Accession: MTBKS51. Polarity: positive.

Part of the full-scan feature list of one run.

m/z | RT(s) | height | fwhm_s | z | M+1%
715.568 | 1046 | 7.1e1 | 6 | - | -
536.159 | 1046 | 5.1e1 | 16 | - | -
717.679 | 1046 | 4.8e1 | 6 | - | -
336.290 | 1046 | 4.8e1 | 3 | - | -
467.418 | 1046 | 1.2e2 | 9 | - | -
408.352 | 1046 | 1.2e2 | 40 | - | -
397.339 | 1046 | 9.1e1 | 17 | - | -
489.336 | 1046 | 8.5e1 | 4 | - | -
639.518 | 1046 | 7.7e1 | 3 | - | -
677.659 | 1046 | 7.4e1 | 6 | - | -
398.365 | 1046 | 6.6e1 | 7 | - | -
517.425 | 1047 | 1.5e2 | 3 | - | -
498.486 | 1047 | 1.3e2 | 5 | - | -
793.546 | 1047 | 7.6e1 | 4 | 1 | 64
768.653 | 1047 | 7.2e1 | 5 | - | -
673.509 | 1047 | 6.2e1 | 3 | - | -
623.612 | 1047 | 1.5e2 | 12 | - | -
613.518 | 1047 | 1.4e2 | 19 | - | -
733.525 | 1047 | 1.3e2 | 4 | - | -
407.330 | 1047 | 1.1e2 | 11 | - | -
665.651 | 1047 | 9.0e1 | 20 | - | -
383.328 | 1047 | 6.8e1 | 15 | - | -
904.694 | 1047 | 6.7e1 | 3 | - | -
432.340 | 1047 | 5.4e1 | 7 | - | -
749.512 | 1047 | 5.3e1 | 3 | - | -
750.506 | 1047 | 4.7e1 | 4 | - | -
511.484 | 1048 | 1.4e2 | 13 | - | -
682.606 | 1048 | 1.2e2 | 16 | - | -
468.367 | 1048 | 1.0e2 | 6 | - | -
832.214 | 1048 | 7.7e1 | 22 | - | -
457.339 | 1048 | 5.6e1 | 8 | - | -
667.674 | 1048 | 5.4e1 | 5 | - | -
787.616 | 1048 | 4.7e1 | 4 | - | -
512.401 | 1048 | 1.4e2 | 63 | - | -
417.308 | 1048 | 8.5e1 | 11 | - | -
756.644 | 1048 | 8.4e1 | 5 | - | -
399.310 | 1048 | 8.0e1 | 8 | - | -
435.361 | 1048 | 7.5e1 | 5 | - | -
705.485 | 1048 | 5.5e1 | 6 | - | -
587.498 | 1049 | 1.4e2 | 7 | - | -
689.508 | 1049 | 1.1e2 | 3 | - | -
569.454 | 1049 | 8.9e1 | 9 | - | -
412.382 | 1049 | 7.3e1 | 16 | - | -
691.492 | 1049 | 5.4e1 | 4 | - | -
800.647 | 1049 | 5.4e1 | 5 | - | -
465.399 | 1049 | 1.4e2 | 5 | - | -
599.514 | 1049 | 1.3e2 | 5 | - | -
655.558 | 1049 | 1.1e2 | 13 | - | -
788.599 | 1049 | 5.7e1 | 4 | - | -
472.372 | 1049 | 5.6e1 | 5 | - | -
458.363 | 1049 | 5.2e1 | 8 | - | -
860.646 | 1049 | 5.0e1 | 8 | - | -
631.577 | 1050 | 1.4e2 | 8 | - | -
645.479 | 1050 | 1.0e2 | 5 | - | -
718.698 | 1050 | 7.1e1 | 5 | - | -
542.541 | 1050 | 6.9e1 | 7 | - | -
354.287 | 1050 | 6.6e1 | 8 | - | -
499.500 | 1050 | 6.0e1 | 16 | - | -
368.307 | 1050 | 5.9e1 | 5 | - | -
403.293 | 1050 | 4.5e1 | 6 | - | -
626.541 | 1050 | 1.4e2 | 3 | - | -
669.567 | 1050 | 9.7e1 | 11 | - | -
625.527 | 1050 | 8.5e1 | 4 | - | -
732.696 | 1050 | 7.6e1 | 7 | - | -
556.571 | 1050 | 6.3e1 | 3 | - | -
525.406 | 1050 | 6.2e1 | 9 | - | -
790.582 | 1050 | 6.1e1 | 3 | - | -
291.251 | 1050 | 4.8e1 | 14 | - | -
486.482 | 1050 | 4.4e1 | 9 | - | -
658.499 | 1051 | 1.4e2 | 7 | - | -
527.420 | 1051 | 1.1e2 | 10 | - | -
423.347 | 1051 | 1.0e2 | 4 | - | -
653.535 | 1051 | 9.4e1 | 7 | - | -
380.321 | 1051 | 9.2e1 | 19 | - | -
429.308 | 1051 | 8.8e1 | 11 | - | -
617.454 | 1051 | 7.4e1 | 3 | - | -
689.659 | 1051 | 6.7e1 | 7 | - | -
412.375 | 1051 | 6.3e1 | 5 | - | -
653.659 | 1051 | 5.9e1 | 7 | - | -
354.292 | 1051 | 5.8e1 | 4 | - | -
730.685 | 1051 | 5.3e1 | 4 | - | -
436.380 | 1051 | 1.1e2 | 30 | - | -
384.350 | 1051 | 5.8e1 | 12 | - | -
821.578 | 1051 | 4.8e1 | 4 | - | -
584.487 | 1052 | 1.5e2 | 4 | - | -
473.359 | 1052 | 1.1e2 | 4 | - | -
756.626 | 1052 | 9.0e1 | 5 | - | -
611.500 | 1052 | 7.9e1 | 9 | - | -
751.504 | 1052 | 6.7e1 | 16 | - | -
734.561 | 1052 | 6.0e1 | 4 | - | -
702.524 | 1052 | 1.1e2 | 10 | - | -
645.598 | 1052 | 1.1e2 | 4 | - | -
439.385 | 1052 | 1.0e2 | 4 | - | -
486.393 | 1052 | 9.5e1 | 8 | - | -
541.424 | 1052 | 8.0e1 | 6 | - | -
661.485 | 1052 | 7.4e1 | 2 | - | -
455.430 | 1052 | 6.5e1 | 5 | - | -
705.525 | 1052 | 6.2e1 | 3 | - | -
693.674 | 1052 | 6.1e1 | 4 | - | -
455.339 | 1052 | 6.1e1 | 4 | - | -
617.559 | 1053 | 1.5e2 | 15 | - | -
488.406 | 1053 | 1.2e2 | 10 | - | -
726.619 | 1053 | 1.1e2 | 3 | - | -
470.456 | 1053 | 1.1e2 | 38 | - | -
611.613 | 1053 | 1.0e2 | 16 | - | -
704.675 | 1053 | 1.0e2 | 12 | 1 | 65
474.386 | 1053 | 9.9e1 | 5 | - | -
420.346 | 1053 | 9.8e1 | 18 | - | -
486.386 | 1053 | 8.9e1 | 5 | - | -
460.374 | 1053 | 8.9e1 | 7 | - | -
716.667 | 1053 | 8.7e1 | 10 | 1 | 58
667.547 | 1053 | 7.3e1 | 6 | - | -
610.492 | 1053 | 6.6e1 | 5 | - | -
428.405 | 1053 | 5.6e1 | 5 | - | -
860.663 | 1053 | 4.4e1 | 3 | - | -
513.400 | 1053 | 1.5e2 | 7 | - | -
627.533 | 1053 | 1.3e2 | 11 | - | -
712.613 | 1053 | 1.3e2 | 17 | - | -
649.623 | 1053 | 1.2e2 | 5 | - | -
447.361 | 1053 | 1.2e2 | 6 | - | -
484.474 | 1053 | 1.1e2 | 20 | - | -
422.363 | 1053 | 1.1e2 | 15 | - | -
425.365 | 1053 | 1.0e2 | 7 | - | -
702.667 | 1053 | 9.5e1 | 8 | - | -
434.367 | 1053 | 9.4e1 | 10 | - | -
379.299 | 1053 | 8.6e1 | 16 | - | -
395.334 | 1053 | 8.2e1 | 5 | - | -
381.314 | 1053 | 7.7e1 | 17 | - | -
731.558 | 1053 | 7.5e1 | 4 | - | -
368.313 | 1053 | 5.8e1 | 6 | - | -
483.356 | 1053 | 5.0e1 | 3 | - | -
481.430 | 1054 | 1.4e2 | 6 | - | -
495.457 | 1054 | 1.4e2 | 7 | - | -
467.416 | 1054 | 1.3e2 | 18 | - | -
639.633 | 1054 | 9.9e1 | 10 | - | -
569.467 | 1054 | 9.5e1 | 5 | - | -
746.556 | 1054 | 8.7e1 | 7 | - | -
687.634 | 1054 | 7.0e1 | 4 | - | -
761.578 | 1054 | 5.7e1 | 4 | - | -
800.626 | 1054 | 5.6e1 | 5 | - | -
838.656 | 1054 | 4.2e1 | 7 | - | -
545.461 | 1054 | 1.4e2 | 12 | - | -
659.605 | 1054 | 9.9e1 | 14 | - | -
448.385 | 1054 | 9.6e1 | 4 | - | -
722.586 | 1054 | 7.1e1 | 3 | - | -
499.491 | 1054 | 5.5e1 | 4 | - | -
486.495 | 1054 | 4.0e1 | 5 | - | -
498.493 | 1055 | 1.4e2 | 6 | - | -
335.275 | 1055 | 1.2e2 | 34 | - | -
625.623 | 1055 | 1.1e2 | 11 | - | -
502.425 | 1055 | 1.1e2 | 8 | - | -
680.687 | 1055 | 9.3e1 | 5 | - | -
752.651 | 1055 | 7.2e1 | 3 | - | -
523.842 | 1055 | 6.9e1 | 11 | - | -
382.328 | 1055 | 5.4e1 | 9 | - | -
476.408 | 1055 | 1.5e2 | 82 | - | -
447.355 | 1055 | 1.0e2 | 4 | - | -
741.625 | 1055 | 6.4e1 | 5 | - | -
354.286 | 1055 | 6.0e1 | 4 | - | -
556.563 | 1055 | 5.9e1 | 10 | - | -
832.218 | 1055 | 5.7e1 | 13 | - | -
717.677 | 1055 | 4.1e1 | 4 | - | -
661.615 | 1056 | 1.3e2 | 5 | - | -
637.623 | 1056 | 1.2e2 | 5 | - | -
673.593 | 1056 | 1.1e2 | 5 | - | -
616.452 | 1056 | 8.1e1 | 3 | - | -
697.591 | 1056 | 7.9e1 | 7 | - | -
719.548 | 1056 | 7.3e1 | 3 | - | -
694.693 | 1056 | 6.9e1 | 3 | - | -
444.339 | 1056 | 6.5e1 | 12 | - | -
398.357 | 1056 | 6.5e1 | 10 | - | -
660.481 | 1056 | 4.8e1 | 6 | - | -
384.347 | 1056 | 4.7e1 | 3 | - | -
516.434 | 1056 | 1.3e2 | 26 | - | -
429.311 | 1056 | 1.1e2 | 25 | - | -
666.567 | 1056 | 8.7e1 | 10 | - | -
689.640 | 1056 | 8.0e1 | 3 | - | -
779.203 | 1056 | 6.7e1 | 3 | - | -
457.344 | 1056 | 6.3e1 | 7 | - | -
145.988 | 1056 | 5.7e1 | 5 | - | -
577.381 | 1056 | 5.7e1 | 6 | - | -
588.379 | 1056 | 5.6e1 | 7 | - | -
750.529 | 1056 | 5.5e1 | 3 | - | -
482.810 | 1056 | 5.4e1 | 5 | - | -
653.673 | 1056 | 5.0e1 | 5 | - | -
489.334 | 1057 | 1.3e2 | 8 | - | -
533.360 | 1057 | 1.1e2 | 15 | - | -
415.294 | 1057 | 1.1e2 | 13 | - | -
790.225 | 1057 | 8.4e1 | 4 | - | -
713.615 | 1057 | 6.8e1 | 3 | - | -
734.713 | 1057 | 5.6e1 | 4 | - | -
215.123 | 1057 | 5.5e1 | 4 | - | -
273.164 | 1057 | 1.2e2 | 27 | - | -
313.233 | 1057 | 9.3e1 | 17 | - | -
371.273 | 1057 | 8.9e1 | 7 | - | -
547.372 | 1057 | 8.2e1 | 8 | - | -
575.401 | 1057 | 7.9e1 | 9 | - | -
102.091 | 1057 | 7.8e1 | 33 | - | -
744.560 | 1057 | 7.5e1 | 5 | - | -
788.606 | 1057 | 6.4e1 | 8 | - | -
460.371 | 1058 | 7.4e1 | 7 | - | -
385.284 | 1058 | 6.0e1 | 6 | - | -
777.571 | 1058 | 5.7e1 | 6 | - | -
789.585 | 1058 | 4.4e1 | 5 | - | -
556.443 | 1058 | 1.4e2 | 5 | - | -
688.651 | 1058 | 1.4e2 | 27 | - | -
443.326 | 1058 | 1.3e2 | 28 | - | -
440.414 | 1058 | 9.0e1 | 3 | - | -
734.536 | 1058 | 5.1e1 | 4 | - | -
499.501 | 1058 | 5.0e1 | 7 | - | -
419.327 | 1059 | 1.4e2 | 16 | - | -
514.421 | 1059 | 1.1e2 | 42 | - | -
500.408 | 1059 | 6.9e1 | 3 | - | -
651.513 | 1059 | 6.3e1 | 3 | - | -
412.374 | 1059 | 6.2e1 | 4 | - | -
430.323 | 1059 | 6.1e1 | 7 | - | -
359.238 | 1059 | 4.9e1 | 4 | - | -
547.486 | 1059 | 1.5e2 | 8 | - | -
416.304 | 1059 | 4.0e1 | 5 | - | -
685.580 | 1060 | 9.6e1 | 4 | - | -
415.292 | 1060 | 9.3e1 | 5 | - | -
713.603 | 1060 | 8.2e1 | 5 | - | -
382.336 | 1060 | 4.7e1 | 6 | - | -
672.619 | 1060 | 1.5e2 | 8 | - | -
541.528 | 1060 | 1.1e2 | 4 | - | -
555.437 | 1060 | 1.0e2 | 8 | - | -
582.469 | 1060 | 9.2e1 | 5 | - | -
704.686 | 1060 | 8.6e1 | 5 | - | -
717.541 | 1060 | 7.7e1 | 8 | - | -
801.613 | 1060 | 6.0e1 | 4 | - | -
531.446 | 1061 | 1.4e2 | 3 | - | -
647.602 | 1061 | 1.3e2 | 5 | - | -
335.279 | 1061 | 7.1e1 | 4 | - | -
612.632 | 1061 | 6.2e1 | 4 | - | -
511.380 | 1061 | 5.6e1 | 3 | - | -
406.335 | 1061 | 4.9e1 | 4 | - | -
667.684 | 1061 | 4.7e1 | 3 | - | -
654.579 | 1061 | 1.5e2 | 10 | - | -
623.614 | 1061 | 1.3e2 | 6 | - | -
499.395 | 1061 | 1.2e2 | 18 | - | -
447.348 | 1061 | 1.2e2 | 7 | - | -
423.355 | 1061 | 1.1e2 | 12 | - | -
583.472 | 1061 | 1.1e2 | 6 | - | -
583.577 | 1061 | 1.0e2 | 9 | - | -
437.377 | 1061 | 1.0e2 | 20 | - | -
569.564 | 1061 | 9.3e1 | 4 | - | -
405.311 | 1061 | 8.2e1 | 19 | - | -
398.362 | 1061 | 6.2e1 | 7 | - | -
690.658 | 1062 | 1.5e2 | 13 | - | -
714.618 | 1062 | 1.4e2 | 7 | - | -
527.422 | 1062 | 1.2e2 | 4 | - | -
453.398 | 1062 | 1.2e2 | 5 | - | -
595.483 | 1062 | 1.0e2 | 5 | - | -
611.618 | 1062 | 1.0e2 | 5 | - | -
426.392 | 1062 | 9.3e1 | 15 | - | -
568.461 | 1062 | 9.2e1 | 16 | - | -
702.511 | 1062 | 8.8e1 | 3 | - | -
746.574 | 1062 | 8.7e1 | 5 | - | -
533.351 | 1062 | 7.9e1 | 6 | - | -
444.344 | 1062 | 6.7e1 | 4 | - | -
499.490 | 1062 | 5.4e1 | 7 | - | -
629.537 | 1062 | 1.5e2 | 12 | - | -
479.423 | 1062 | 1.5e2 | 33 | - | -
643.561 | 1062 | 1.4e2 | 4 | - | -
672.623 | 1062 | 1.4e2 | 4 | - | -
512.411 | 1062 | 1.4e2 | 6 | - | -
473.365 | 1062 | 1.3e2 | 7 | - | -
666.659 | 1062 | 1.2e2 | 5 | - | -
702.664 | 1062 | 1.1e2 | 14 | - | -
395.329 | 1062 | 9.5e1 | 13 | - | -
581.461 | 1062 | 8.1e1 | 5 | - | -
527.529 | 1062 | 7.0e1 | 4 | - | -
528.534 | 1062 | 6.9e1 | 11 | - | -
644.477 | 1062 | 6.0e1 | 7 | - | -
427.387 | 1062 | 5.1e1 | 4 | - | -
599.502 | 1063 | 1.5e2 | 17 | - | -
407.329 | 1063 | 1.2e2 | 9 | - | -
501.401 | 1063 | 1.2e2 | 37 | - | -
732.582 | 1063 | 8.4e1 | 6 | - | -
711.596 | 1063 | 6.7e1 | 7 | - | -
381.324 | 1063 | 5.1e1 | 3 | - | -
816.630 | 1063 | 4.9e1 | 5 | - | -
543.439 | 1063 | 1.5e2 | 7 | - | -
462.393 | 1063 | 1.4e2 | 24 | - | -
451.393 | 1063 | 1.4e2 | 8 | - | -
453.404 | 1063 | 1.3e2 | 42 | - | -
516.438 | 1063 | 1.3e2 | 12 | - | -
447.353 | 1063 | 1.3e2 | 9 | - | -
421.344 | 1063 | 1.3e2 | 25 | - | -
651.636 | 1063 | 1.2e2 | 19 | - | -
514.420 | 1063 | 1.1e2 | 6 | - | -
555.552 | 1063 | 1.0e2 | 19 | - | -
570.582 | 1063 | 8.3e1 | 13 | - | -
553.417 | 1063 | 7.6e1 | 7 | - | -
730.690 | 1063 | 7.2e1 | 7 | - | -
528.546 | 1063 | 6.5e1 | 7 | - | -
661.475 | 1063 | 5.2e1 | 3 | - | -
817.611 | 1063 | 4.8e1 | 7 | - | -
487.374 | 1064 | 1.5e2 | 12 | - | -
652.648 | 1064 | 1.4e2 | 23 | - | -
647.597 | 1064 | 1.4e2 | 4 | - | -
459.341 | 1064 | 1.3e2 | 12 | - | -
613.509 | 1064 | 1.2e2 | 4 | - | -
663.622 | 1064 | 1.2e2 | 6 | - | -
434.367 | 1064 | 9.0e1 | 3 | - | -
425.370 | 1064 | 9.0e1 | 13 | - | -
718.692 | 1064 | 8.6e1 | 7 | - | -
584.594 | 1064 | 8.6e1 | 18 | - | -
313.235 | 1064 | 8.3e1 | 7 | - | -
420.339 | 1064 | 8.2e1 | 10 | - | -
705.502 | 1064 | 7.9e1 | 8 | - | -
790.590 | 1064 | 6.8e1 | 8 | - | -
336.292 | 1064 | 6.1e1 | 5 | - | -
694.698 | 1064 | 6.0e1 | 3 | - | -
782.662 | 1064 | 5.9e1 | 5 | - | -
667.664 | 1064 | 5.3e1 | 6 | - | -
688.498 | 1064 | 5.2e1 | 4 | - | -
449.375 | 1064 | 1.3e2 | 16 | - | -
488.401 | 1064 | 1.2e2 | 12 | - | -
497.469 | 1064 | 1.1e2 | 7 | - | -
655.564 | 1064 | 1.0e2 | 6 | - | -
474.392 | 1064 | 1.0e2 | 7 | - | -
597.596 | 1064 | 9.8e1 | 11 | - | -
689.652 | 1064 | 9.5e1 | 9 | - | -
540.426 | 1064 | 9.3e1 | 6 | - | -
704.676 | 1064 | 9.3e1 | 7 | - | -
639.648 | 1064 | 6.4e1 | 6 | - | -
514.525 | 1064 | 5.2e1 | 6 | - | -
418.326 | 1064 | 4.9e1 | 10 | - | -
403.298 | 1064 | 4.4e1 | 4 | - | -
547.369 | 1064 | 4.4e1 | 3 | - | -
815.639 | 1064 | 4.3e1 | 4 | - | -
658.499 | 1065 | 1.5e2 | 8 | - | -
526.416 | 1065 | 1.3e2 | 13 | - | -
703.531 | 1065 | 1.2e2 | 13 | - | -
710.617 | 1065 | 1.2e2 | 11 | - | -
397.340 | 1065 | 1.1e2 | 19 | - | -
469.434 | 1065 | 1.0e2 | 6 | - | -
471.357 | 1065 | 9.1e1 | 10 | - | -
415.296 | 1065 | 9.0e1 | 5 | - | -
610.170 | 1065 | 7.0e1 | 4 | - | -
215.127 | 1065 | 6.6e1 | 10 | - | -
432.346 | 1065 | 6.0e1 | 14 | - | -
428.407 | 1065 | 5.8e1 | 9 | - | -
906.681 | 1065 | 5.2e1 | 4 | - | -
631.574 | 1065 | 1.4e2 | 6 | - | -
599.510 | 1065 | 1.4e2 | 5 | - | -
467.423 | 1065 | 1.3e2 | 10 | - | -
598.500 | 1065 | 1.3e2 | 3 | - | -
702.527 | 1065 | 1.2e2 | 5 | - | -
583.472 | 1065 | 1.1e2 | 4 | - | -
411.354 | 1065 | 1.0e2 | 40 | - | -
456.437 | 1065 | 9.3e1 | 17 | - | -
639.528 | 1065 | 9.0e1 | 4 | - | -
434.361 | 1065 | 8.9e1 | 5 | - | -
624.507 | 1065 | 6.5e1 | 5 | - | -
381.318 | 1065 | 6.1e1 | 5 | - | -
486.484 | 1065 | 5.5e1 | 4 | - | -
514.519 | 1065 | 5.4e1 | 4 | - | -
559.478 | 1066 | 1.5e2 | 42 | - | -
481.435 | 1066 | 1.5e2 | 9 | - | -
463.390 | 1066 | 1.4e2 | 24 | - | -
685.574 | 1066 | 1.3e2 | 7 | - | -
527.416 | 1066 | 1.2e2 | 13 | - | -
439.389 | 1066 | 1.1e2 | 17 | - | -
669.569 | 1066 | 1.1e2 | 11 | - | -
486.386 | 1066 | 9.5e1 | 10 | - | -
527.521 | 1066 | 8.7e1 | 6 | - | -
442.420 | 1066 | 7.8e1 | 7 | - | -
653.662 | 1066 | 6.7e1 | 7 | - | -
759.577 | 1066 | 5.5e1 | 5 | - | -
477.406 | 1066 | 1.5e2 | 19 | - | -
461.372 | 1066 | 1.4e2 | 65 | - | -
433.341 | 1066 | 1.3e2 | 7 | - | -
408.348 | 1066 | 1.1e2 | 18 | - | -
696.596 | 1066 | 1.1e2 | 5 | - | -
423.351 | 1066 | 1.1e2 | 4 | - | -
541.429 | 1066 | 9.9e1 | 4 | - | -
500.407 | 1066 | 9.9e1 | 6 | - | -
435.360 | 1066 | 9.1e1 | 12 | - | -
672.514 | 1066 | 8.4e1 | 3 | - | -
679.675 | 1066 | 6.7e1 | 5 | - | -
651.520 | 1066 | 6.6e1 | 6 | - | -
354.285 | 1066 | 6.3e1 | 7 | - | -
725.620 | 1066 | 6.2e1 | 7 | - | -
637.525 | 1066 | 5.7e1 | 3 | - | -
489.402 | 1067 | 1.4e2 | 17 | - | -
498.487 | 1067 | 1.3e2 | 7 | - | -
409.346 | 1067 | 1.1e2 | 33 | - | -
667.553 | 1067 | 7.5e1 | 4 | - | -
457.335 | 1067 | 6.4e1 | 3 | - | -
744.557 | 1067 | 6.4e1 | 4 | - | -
708.711 | 1067 | 5.2e1 | 4 | - | -
906.222 | 1067 | 4.7e1 | 3 | - | -
366.314 | 1067 | 1.5e2 | 41 | - | -
651.644 | 1067 | 9.3e1 | 4 | - | -
338.338 | 1067 | 5.4e1 | 10 | - | -
661.610 | 1068 | 1.3e2 | 7 | - | -
683.602 | 1069 | 1.4e2 | 4 | - | -
694.590 | 1069 | 1.2e2 | 5 | - | -
